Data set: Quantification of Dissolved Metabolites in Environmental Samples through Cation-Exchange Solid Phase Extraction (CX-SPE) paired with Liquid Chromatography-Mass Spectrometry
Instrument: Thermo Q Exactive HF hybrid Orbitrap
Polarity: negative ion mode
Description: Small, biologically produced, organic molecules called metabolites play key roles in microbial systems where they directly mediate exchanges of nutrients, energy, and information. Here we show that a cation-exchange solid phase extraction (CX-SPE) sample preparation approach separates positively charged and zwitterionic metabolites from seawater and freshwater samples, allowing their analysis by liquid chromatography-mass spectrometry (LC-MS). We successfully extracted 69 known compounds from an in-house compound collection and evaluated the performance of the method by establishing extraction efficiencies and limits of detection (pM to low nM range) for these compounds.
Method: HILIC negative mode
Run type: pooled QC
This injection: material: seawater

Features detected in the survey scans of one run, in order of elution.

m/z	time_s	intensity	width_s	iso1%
212.131	360	5.9e4	33	-
233.155	360	4.5e4	107	-
93.017	362	5.0e4	10	-
226.018	362	4.1e4	22	-
83.013	363	5.4e4	33	-
328.156	363	5.0e4	78	-
260.130	363	4.4e4	65	-
167.002	363	3.9e4	10	-
109.941	363	3.8e4	46	-
61.027	364	5.9e4	36	-
157.012	364	4.0e4	56	-
61.017	365	1.3e5	4	-
76.987	365	5.8e4	7	-
273.077	365	4.5e4	19	-
122.035	366	2.0e5	9	-
100.039	366	1.2e5	110	-
94.040	366	6.6e4	13	-
93.045	366	5.2e4	15	-
164.066	366	3.9e4	7	-
172.071	366	3.7e4	9	-
205.051	367	3.9e4	32	-
471.944	367	3.6e4	13	-
418.188	368	3.6e4	9	-
61.996	369	2.9e5	14	-
185.046	369	6.7e4	110	-
221.155	369	5.5e4	94	-
238.128	371	6.9e4	72	-
216.089	372	1.3e5	7	-
200.094	372	1.1e5	22	-
109.051	372	9.9e4	22	-
91.021	372	9.3e4	75	-
134.059	372	6.6e4	11	-
230.105	372	6.1e4	39	-
135.030	372	6.0e4	18	-
147.031	372	4.8e4	12	-
176.046	372	4.4e4	9	-
158.126	372	4.1e4	71	-
193.073	372	3.9e4	11	-
178.062	372	3.7e4	18	-
114.935	373	3.0e5	4	-
167.836	373	5.8e4	46	-
164.035	374	9.5e4	27	-
337.332	374	7.1e4	59	-
167.053	375	1.1e5	13	-
110.024	375	9.5e4	80	-
265.149	375	6.5e4	65	-
212.134	375	4.7e4	15	-
61.017	376	9.0e4	10	-
444.200	376	4.0e4	9	-
114.935	376	3.1e5	6	-
239.093	376	3.6e4	40	-
111.019	377	2.3e5	27	-
279.040	377	7.8e4	20	-
212.018	378	7.3e4	46	-
228.932	378	4.5e4	27	-
227.501	378	4.2e4	21	-
127.076	378	3.9e4	77	-
386.183	378	3.9e4	28	-
293.177	379	1.2e5	70	-
103.028	379	5.8e4	41	-
172.991	380	1.1e5	13	-
223.018	380	5.6e4	14	-
212.876	380	5.4e4	45	-
211.279	380	5.0e4	19	-
248.055	381	1.1e5	76	-
243.063	381	4.8e4	24	-
118.050	381	3.7e4	14	-
325.185	382	2.3e5	211	22
179.057	382	1.3e5	7	-
167.053	382	1.2e5	8	-
143.034	382	1.0e5	92	-
312.173	382	5.0e4	29	-
306.059	382	5.0e4	21	-
205.051	382	4.0e4	10	-
254.013	383	7.0e4	17	-
61.998	384	7.0e4	21	-
99.044	384	3.7e4	9	-
114.935	385	3.1e5	21	-
100.003	385	4.5e4	9	-
261.114	385	3.8e4	22	-
227.499	386	4.6e4	20	-
147.019	386	3.9e4	56	-
111.055	388	2.3e5	13	-
93.008	388	1.4e5	8	-
138.030	388	5.3e4	13	-
63.991	389	3.2e5	9	-
108.056	389	3.2e5	5	-
202.073	389	3.2e5	4	-
108.019	389	3.2e5	4	-
138.067	389	3.1e5	9	-
134.072	389	2.9e5	4	-
185.083	389	2.8e5	4	-
139.965	389	2.8e5	4	-
149.046	389	2.7e5	5	-
201.078	389	2.7e5	4	-
216.089	389	2.7e5	4	-
184.062	389	2.6e5	4	-
179.057	389	2.6e5	5	-
161.046	389	2.6e5	4	-
133.040	389	2.5e5	4	-
187.062	389	2.5e5	5	-
160.051	389	2.3e5	4	-
191.094	389	2.3e5	4	-
161.083	389	2.2e5	5	-
210.079	389	2.2e5	4	-
119.024	389	2.2e5	4	-
183.067	389	2.1e5	4	-
173.046	389	2.0e5	6	-
174.067	389	2.0e5	4	-
190.073	389	2.0e5	5	-
215.105	389	2.0e5	7	-
174.078	389	2.0e5	4	-
178.062	389	2.0e5	8	-
97.040	389	1.9e5	11	-
158.072	389	1.9e5	6	-
230.105	389	1.9e5	4	-
104.024	389	1.8e5	4	-
228.089	389	1.8e5	6	-
158.047	389	1.8e5	5	-
135.056	389	1.7e5	4	-
243.100	389	1.6e5	4	-
167.053	389	1.6e5	5	-
201.089	389	1.5e5	9	-
188.057	389	1.5e5	7	-
146.035	389	1.5e5	5	-
239.106	389	1.5e5	5	-
255.101	389	1.4e5	9	-
237.090	389	1.4e5	7	-
226.109	389	1.4e5	121	-
203.093	389	1.4e5	6	-
205.073	389	1.4e5	9	-
224.094	389	1.4e5	5	-
110.071	389	1.4e5	8	-
273.077	389	1.4e5	5	-
196.065	389	1.4e5	41	-
227.105	389	1.3e5	6	-
204.089	389	1.3e5	5	-
113.035	389	1.3e5	12	-
151.062	389	1.3e5	7	-
199.074	389	1.2e5	7	-
89.014	389	1.2e5	7	-
156.996	389	1.2e5	9	-
165.078	389	1.2e5	5	-
191.057	389	1.2e5	9	-
94.040	389	1.2e5	8	-
164.046	389	1.1e5	9	-
139.051	389	1.1e5	6	-
240.089	389	1.1e5	5	-
164.082	389	1.1e5	8	-
199.007	389	1.1e5	6	-
242.105	389	1.1e5	9	-
187.074	389	1.1e5	9	-
188.094	389	1.0e5	8	-
193.073	389	1.0e5	6	-
112.040	389	1.0e5	4	-
142.040	389	1.0e5	6	-
88.003	389	9.9e4	5	-
149.083	389	9.6e4	10	-
182.047	389	9.5e4	7	-
137.046	389	9.0e4	4	-
154.062	389	8.9e4	7	-
95.060	389	8.9e4	5	-
189.089	389	8.9e4	4	-
140.046	389	8.9e4	7	-
229.085	389	8.7e4	8	-
119.048	389	8.4e4	7	-
151.051	389	8.3e4	6	-
98.035	389	8.0e4	7	-
139.062	389	7.6e4	4	-
122.071	389	7.3e4	6	-
108.032	389	7.1e4	4	-
99.055	389	7.1e4	14	-
199.062	389	6.9e4	19	-
87.019	389	6.3e4	8	-
379.139	389	5.8e4	10	-
94.004	389	5.7e4	10	-
93.045	389	5.6e4	13	-
254.104	389	5.6e4	7	-
178.054	389	5.3e4	46	-
165.041	389	5.1e4	24	-
108.045	389	4.7e4	17	-
176.094	389	4.7e4	6	-
115.050	389	4.6e4	19	-
112.051	389	4.2e4	12	-
93.017	389	3.9e4	26	-
181.062	389	3.9e4	10	-
93.972	389	3.6e4	36	-
79.956	390	2.2e5	22	-
355.099	390	1.4e5	207	-
205.007	390	4.3e4	32	-
149.060	390	3.8e4	37	-
140.986	391	1.1e5	116	-
257.240	391	4.8e4	78	-
166.014	391	4.5e4	62	-
101.060	394	1.4e5	276	-
193.050	394	7.3e4	22	-
156.066	394	7.2e4	87	-
183.983	394	3.6e4	19	-
122.035	395	2.0e5	6	-
90.009	395	1.9e5	6	-
93.008	395	1.7e5	5	-
89.014	395	1.0e5	5	-
76.987	395	8.7e4	13	-
211.074	395	4.9e4	4	-
167.053	396	1.1e5	10	-
170.082	396	4.4e4	56	-
61.017	398	1.2e5	18	-
269.249	399	3.9e4	10	-
269.104	399	3.8e4	52	-
188.994	400	5.3e4	30	-
157.012	400	4.6e4	68	-
139.998	400	4.5e4	13	-
136.936	400	4.1e4	47	-
203.093	402	7.3e4	24	-
212.132	402	5.5e4	49	-
165.022	402	4.2e4	13	-
175.062	404	1.7e5	7	-
138.030	404	6.5e4	8	-
189.491	404	5.9e4	13	-
227.501	404	5.0e4	41	-
179.057	404	4.1e4	10	-
94.997	405	5.4e4	55	-
125.899	405	5.1e4	20	-
167.053	406	1.4e5	17	-
202.006	407	1.9e5	12	-
373.968	407	1.3e5	10	-
284.981	407	7.2e4	15	-
136.040	407	6.1e4	13	-
167.836	407	5.3e4	19	-
209.934	407	3.9e4	24	-
261.977	408	8.4e4	12	-
169.834	408	6.7e4	15	-
110.939	408	4.2e4	105	-
111.008	408	3.8e4	13	-
88.039	408	3.6e4	109	-
90.009	409	2.1e5	5	-
175.062	409	2.0e5	5	-
116.024	409	1.2e5	4	-
160.051	409	9.0e4	7	-
107.037	409	8.4e4	14	-
451.946	409	6.8e4	10	-
155.035	409	5.5e4	15	-
241.085	409	4.5e4	19	-
159.030	409	4.1e4	5	-
228.070	409	4.0e4	6	-
118.029	409	3.9e4	16	-
134.894	409	3.9e4	28	-
225.077	409	3.7e4	89	-
135.031	410	2.5e5	18	-
411.091	410	2.5e5	13	21
122.035	410	2.2e5	5	-
66.009	410	2.1e5	15	-
172.062	410	1.5e5	5	-
135.067	410	1.5e5	5	-
121.040	410	1.2e5	5	-
201.001	410	1.1e5	14	-
389.047	410	8.3e4	10	-
422.995	410	6.7e4	9	-
155.988	410	4.8e4	10	-
171.102	410	4.7e4	58	-
304.203	410	4.2e4	12	-
146.055	410	4.1e4	30	-
227.058	410	4.0e4	71	-
203.002	411	7.4e4	13	-
257.962	411	4.9e4	12	-
191.010	413	3.8e4	19	-
61.027	414	6.1e4	30	-
61.009	414	4.2e4	22	-
64.000	415	7.3e4	629	-
129.055	415	6.5e4	137	-
166.014	415	4.8e4	15	-
188.004	416	2.4e5	15	28
258.045	417	4.1e4	8	-
202.029	417	3.8e4	18	-
130.087	418	1.7e5	14	-
199.062	418	5.1e4	39	-
187.074	418	4.7e4	6	-
255.100	418	3.9e4	8	-
202.991	419	1.9e5	18	25
63.991	419	3.8e4	13	-
114.935	420	2.9e5	20	-
125.899	420	5.8e4	18	-
182.994	421	2.1e5	15	-
93.008	421	1.8e5	4	-
177.078	421	1.7e5	9	-
90.009	421	1.7e5	8	-
135.067	421	1.5e5	7	-
202.074	421	1.2e5	8	-
216.089	421	1.1e5	8	-
69.008	421	1.1e5	9	-
160.062	421	7.7e4	13	-
156.056	421	7.2e4	10	-
237.090	421	6.9e4	7	-
137.046	421	6.9e4	8	-
117.045	421	6.6e4	11	-
94.040	421	5.7e4	11	-
199.074	421	5.7e4	7	-
243.100	421	5.6e4	24	-
93.020	421	5.5e4	7	-
93.045	421	5.4e4	17	-
151.062	421	5.3e4	13	-
94.004	421	5.0e4	31	-
179.057	421	4.5e4	8	-
240.089	421	4.3e4	6	-
176.057	421	4.1e4	10	-
227.105	421	3.9e4	22	-
218.068	421	3.6e4	6	-
144.056	422	1.5e5	13	-
92.033	422	5.6e4	25	-
94.963	422	3.6e4	8	-
61.002	423	1.3e5	9	-
115.014	423	8.0e4	9	-
241.218	423	4.2e4	64	-
208.043	423	3.7e4	35	-
328.046	424	1.6e5	19	-
145.983	424	4.7e4	104	-
161.045	425	1.0e5	16	-
95.975	425	8.1e4	97	-
471.944	425	4.7e4	8	-
420.171	426	5.2e4	61	-
116.034	427	1.1e5	17	-
136.991	427	7.9e4	152	-
393.010	427	3.8e4	231	-
239.140	428	1.3e5	176	-
167.053	429	1.3e5	15	-
197.999	429	1.1e5	9	-
215.129	429	5.3e4	10	-
366.036	430	3.6e4	7	-
61.027	430	6.9e4	19	-
310.131	430	5.8e4	87	-
228.070	430	4.4e4	76	-
167.836	430	4.1e4	9	-
108.019	431	1.4e5	7	-
188.057	431	5.6e4	13	-
104.024	431	5.6e4	25	-
115.029	431	4.4e4	23	-
205.073	431	3.9e4	25	-
110.035	432	2.6e5	27	-
66.009	432	2.3e5	7	-
134.072	432	1.1e5	12	-
134.864	432	6.6e4	11	-
125.899	432	6.2e4	43	-
123.019	432	6.0e4	20	-
212.134	432	5.3e4	11	-
421.170	432	5.1e4	48	-
148.043	432	3.7e4	8	-
227.500	432	3.6e4	8	-
269.104	432	3.6e4	41	-
76.987	433	7.4e4	22	-
84.044	433	4.5e4	61	-
178.062	433	3.8e4	11	-
122.975	434	2.7e5	91	-
61.115	435	2.3e5	34	-
100.003	435	4.6e4	30	-
211.279	435	4.4e4	60	-
114.935	436	2.6e5	20	-
94.962	436	5.0e4	51	-
114.019	437	1.8e5	21	-
242.013	437	5.0e4	11	-
227.496	437	4.3e4	49	-
148.113	437	4.0e4	71	-
61.996	438	3.1e5	28	-
138.030	438	5.0e4	80	-
179.057	438	4.6e4	14	-
61.998	439	6.8e4	20	-
136.936	439	4.9e4	20	-
205.073	439	4.5e4	8	-
471.944	439	4.3e4	38	-
126.030	439	4.0e4	33	-
140.071	440	1.2e5	60	-
130.087	441	1.5e5	15	-
194.994	441	1.4e5	17	-
61.002	441	1.3e5	6	-
214.018	442	2.2e5	12	-
203.489	443	7.5e4	17	-
144.066	443	5.3e4	23	-
79.956	444	2.5e5	40	-
190.073	444	1.0e5	26	-
184.109	444	6.9e4	112	-
131.084	444	6.4e4	12	-
176.057	444	4.2e4	7	-
176.082	444	4.2e4	26	-
134.046	444	4.0e4	40	-
105.045	445	3.1e5	8	-
114.935	445	2.6e5	9	-
90.009	445	1.5e5	7	-
202.074	445	9.9e4	7	-
227.093	445	9.0e4	232	-
133.040	445	8.7e4	7	-
160.051	445	8.5e4	7	-
109.051	445	6.6e4	11	-
156.056	445	6.5e4	5	-
228.089	445	6.4e4	11	-
142.040	445	5.6e4	23	-
115.029	445	4.7e4	9	-
193.073	445	4.0e4	27	-
61.036	446	6.1e4	18	-
82.960	446	4.3e4	10	-
168.030	446	4.2e4	22	-
79.956	446	2.4e5	21	-
